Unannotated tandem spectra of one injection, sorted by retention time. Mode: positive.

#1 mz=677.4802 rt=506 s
184.074 | 17; 353.264 | 12; 675.426 | 3; 675.547 | 9; 677.480 | 100

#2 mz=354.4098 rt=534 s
125.000 | 4; 184.075 | 13; 264.270 | 10; 354.409 | 100

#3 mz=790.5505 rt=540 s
109.100 | 3; 184.073 | 14; 185.075 | 3; 263.236 | 4; 265.250 | 2; 267.268 | 3; 337.274 | 4; 339.290 | 3; 341.304 | 5; 350.269 | 5; 352.286 | 2; 603.535 | 100; 604.538 | 48; 605.542 | 10

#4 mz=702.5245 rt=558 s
124.999 | 3; 156.099 | 4; 174.112 | 3; 184.073 | 100; 185.078 | 2; 339.288 | 20; 340.291 | 7; 364.261 | 4; 522.450 | 5; 523.447 | 3; 540.458 | 14; 541.466 | 5; 565.517 | 5; 702.531 | 4

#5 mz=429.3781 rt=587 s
109.101 | 94; 110.104 | 8; 137.097 | 5; 149.095 | 7; 163.111 | 10; 164.083 | 14; 165.091 | 100; 166.094 | 8; 175.112 | 6; 177.091 | 10; 191.106 | 9; 205.123 | 13; 219.137 | 9; 429.372 | 11

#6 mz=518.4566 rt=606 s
165.092 | 4; 240.268 | 6; 278.286 | 2; 292.299 | 2; 304.300 | 5; 305.303 | 3; 318.317 | 5; 319.319 | 3; 335.319 | 6; 456.459 | 3; 472.449 | 3; 500.448 | 29; 501.452 | 13; 518.457 | 100

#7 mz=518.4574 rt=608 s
165.091 | 4; 230.190 | 4; 292.290 | 4; 304.298 | 7; 318.316 | 7; 335.320 | 8; 500.446 | 25; 501.449 | 9; 502.456 | 5; 518.457 | 100

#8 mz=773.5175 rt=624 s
184.073 | 100; 185.078 | 6; 307.263 | 3; 341.305 | 2; 495.294 | 9; 496.298 | 3; 519.293 | 8; 591.539 | 7; 629.549 | 10; 630.554 | 5; 773.518 | 93

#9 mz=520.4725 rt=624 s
184.073 | 59; 191.142 | 29; 320.330 | 28; 502.465 | 100; 503.463 | 72; 518.565 | 53

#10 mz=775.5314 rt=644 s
184.073 | 44; 185.075 | 5; 263.234 | 3; 307.260 | 14; 311.258 | 4; 312.261 | 3; 495.287 | 7; 496.298 | 3; 521.310 | 6; 522.309 | 4; 591.538 | 5; 657.364 | 3; 772.586 | 4; 775.534 | 100

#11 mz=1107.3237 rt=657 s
163.147 | 6; 195.122 | 7; 245.226 | 18; 263.236 | 39; 264.242 | 9; 307.262 | 100; 308.267 | 23; 504.327 | 11; 701.393 | 16; 702.406 | 9; 745.418 | 6; 1007.649 | 10; 1008.655 | 7; 1107.321 | 87

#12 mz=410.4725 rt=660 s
156.137 | 5; 408.422 | 19; 410.473 | 100

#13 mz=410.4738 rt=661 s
156.138 | 6; 408.421 | 20; 410.472 | 100

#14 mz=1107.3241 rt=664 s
133.083 | 6; 245.225 | 11; 263.237 | 24; 264.242 | 8; 307.263 | 100; 308.267 | 17; 309.274 | 7; 325.274 | 7; 504.329 | 5; 504.829 | 5; 701.389 | 14; 745.421 | 8; 1007.642 | 8; 1107.317 | 81

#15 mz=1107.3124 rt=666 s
133.087 | 12; 245.224 | 21; 263.237 | 36; 264.243 | 6; 307.264 | 100; 308.267 | 27; 309.279 | 5; 325.273 | 8; 701.395 | 18; 702.397 | 11; 745.420 | 10; 1007.644 | 9; 1008.643 | 6; 1107.319 | 98

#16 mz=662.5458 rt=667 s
123.117 | 4; 179.144 | 13; 303.267 | 5; 313.273 | 13; 314.279 | 5; 331.263 | 100; 332.266 | 18; 333.272 | 5; 349.271 | 4; 405.299 | 7; 405.349 | 12; 406.304 | 4; 527.383 | 5; 662.543 | 24

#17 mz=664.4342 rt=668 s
109.099 | 9; 120.042 | 8; 138.055 | 12; 179.144 | 12; 303.265 | 10; 313.275 | 19; 331.262 | 100; 332.267 | 38; 405.296 | 17; 405.350 | 24; 406.357 | 10; 527.390 | 12; 661.539 | 53; 662.544 | 36

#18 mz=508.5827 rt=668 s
242.284 | 3; 254.248 | 22; 255.254 | 5; 271.270 | 6; 281.299 | 4; 282.277 | 26; 283.281 | 5; 299.307 | 6; 506.572 | 7; 508.584 | 100

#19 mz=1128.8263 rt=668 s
133.085 | 8; 245.221 | 6; 246.232 | 5; 263.237 | 32; 264.241 | 7; 307.263 | 100; 308.267 | 23; 309.276 | 7; 325.274 | 7; 526.343 | 11; 745.410 | 16; 789.448 | 5; 1051.673 | 9; 1128.828 | 50

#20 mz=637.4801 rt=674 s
81.073 | 4; 266.284 | 5; 284.297 | 8; 335.261 | 7; 337.268 | 5; 620.633 | 22; 621.639 | 7; 637.481 | 100

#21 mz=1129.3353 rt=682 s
245.227 | 9; 263.238 | 27; 264.242 | 6; 307.263 | 86; 308.266 | 22; 526.339 | 12; 526.841 | 6; 745.419 | 12; 746.424 | 6; 789.451 | 6; 1051.674 | 10; 1052.682 | 6; 1127.804 | 6; 1129.334 | 100

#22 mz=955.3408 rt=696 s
133.087 | 14; 177.112 | 7; 245.226 | 9; 263.237 | 14; 307.262 | 100; 308.267 | 19; 309.272 | 8; 838.495 | 6; 839.016 | 7; 860.523 | 8; 952.726 | 17; 953.227 | 13; 953.729 | 13; 955.335 | 23

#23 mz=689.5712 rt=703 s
411.345 | 6; 440.382 | 4; 461.357 | 6; 495.441 | 5; 571.476 | 5; 686.435 | 11; 687.447 | 7; 689.570 | 100

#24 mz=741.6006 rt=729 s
263.236 | 7; 304.267 | 11; 305.266 | 5; 306.276 | 5; 437.365 | 9; 439.372 | 6; 459.349 | 8; 515.319 | 7; 603.532 | 6; 625.517 | 5; 655.949 | 6; 741.605 | 100

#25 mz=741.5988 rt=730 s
304.263 | 9; 306.275 | 12; 307.264 | 16; 437.370 | 7; 438.370 | 8; 439.373 | 6; 459.342 | 8; 460.349 | 6; 463.368 | 5; 515.824 | 11; 603.528 | 8; 655.434 | 5; 655.941 | 6; 741.599 | 100

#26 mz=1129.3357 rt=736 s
133.094 | 5; 245.226 | 12; 263.236 | 18; 264.238 | 7; 281.247 | 5; 307.261 | 64; 308.270 | 11; 321.240 | 5; 745.423 | 10; 789.444 | 8; 1051.680 | 13; 1052.683 | 6; 1127.803 | 15; 1129.330 | 100

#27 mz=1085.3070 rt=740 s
245.228 | 11; 263.239 | 29; 307.264 | 69; 308.265 | 17; 309.274 | 7; 325.279 | 7; 657.362 | 11; 701.391 | 13; 963.619 | 10; 1082.399 | 5; 1083.089 | 7; 1083.436 | 6; 1083.772 | 16; 1085.306 | 100

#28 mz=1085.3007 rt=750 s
177.107 | 7; 245.223 | 11; 263.236 | 26; 264.232 | 5; 307.264 | 75; 308.267 | 19; 325.272 | 5; 657.364 | 8; 658.365 | 5; 701.396 | 8; 963.651 | 8; 1083.096 | 7; 1083.773 | 7; 1085.304 | 100

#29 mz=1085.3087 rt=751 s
97.100 | 5; 245.224 | 13; 263.238 | 29; 264.242 | 7; 307.262 | 54; 308.268 | 13; 482.315 | 6; 657.372 | 8; 658.371 | 5; 701.392 | 7; 963.609 | 8; 1083.410 | 5; 1083.777 | 16; 1085.307 | 100

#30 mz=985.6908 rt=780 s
133.086 | 10; 151.104 | 7; 245.227 | 12; 263.236 | 21; 307.264 | 100; 308.264 | 16; 309.281 | 20; 839.016 | 8; 882.528 | 8; 883.041 | 8; 883.540 | 10; 904.549 | 7; 905.045 | 7; 985.688 | 55

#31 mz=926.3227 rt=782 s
133.088 | 8; 245.227 | 13; 263.236 | 22; 307.263 | 100; 308.268 | 24; 309.277 | 7; 794.475 | 14; 794.978 | 16; 795.484 | 7; 816.492 | 14; 816.993 | 7; 817.499 | 6; 832.222 | 5; 926.317 | 64

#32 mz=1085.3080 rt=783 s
245.224 | 12; 263.237 | 22; 264.244 | 4; 307.264 | 55; 308.269 | 14; 309.280 | 8; 482.317 | 5; 657.363 | 12; 658.366 | 4; 701.397 | 7; 963.626 | 7; 1083.405 | 8; 1083.761 | 6; 1085.307 | 100

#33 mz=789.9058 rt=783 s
133.086 | 8; 184.073 | 100; 263.240 | 10; 307.263 | 37; 308.266 | 14; 515.317 | 12; 515.824 | 7; 541.367 | 7; 701.392 | 12; 745.416 | 10; 777.577 | 11; 786.601 | 10; 787.612 | 9; 789.904 | 85

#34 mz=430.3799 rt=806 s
136.090 | 3; 137.096 | 6; 149.095 | 3; 152.085 | 4; 163.110 | 3; 164.083 | 29; 165.091 | 100; 166.095 | 11; 177.090 | 3; 191.108 | 8; 205.122 | 5; 219.137 | 3; 430.382 | 33

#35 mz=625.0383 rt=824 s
477.989 | 4; 540.006 | 10; 558.016 | 4; 622.029 | 100; 623.032 | 18

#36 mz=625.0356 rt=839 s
475.994 | 2; 477.989 | 4; 540.006 | 11; 558.017 | 4; 622.029 | 100; 623.031 | 18

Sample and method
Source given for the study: food metagenome
Mass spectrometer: maXis
Extract: ethanol
Method: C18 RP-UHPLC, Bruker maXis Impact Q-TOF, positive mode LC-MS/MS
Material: food and beverage
Title: Global Foodomics dataset 3500
Repository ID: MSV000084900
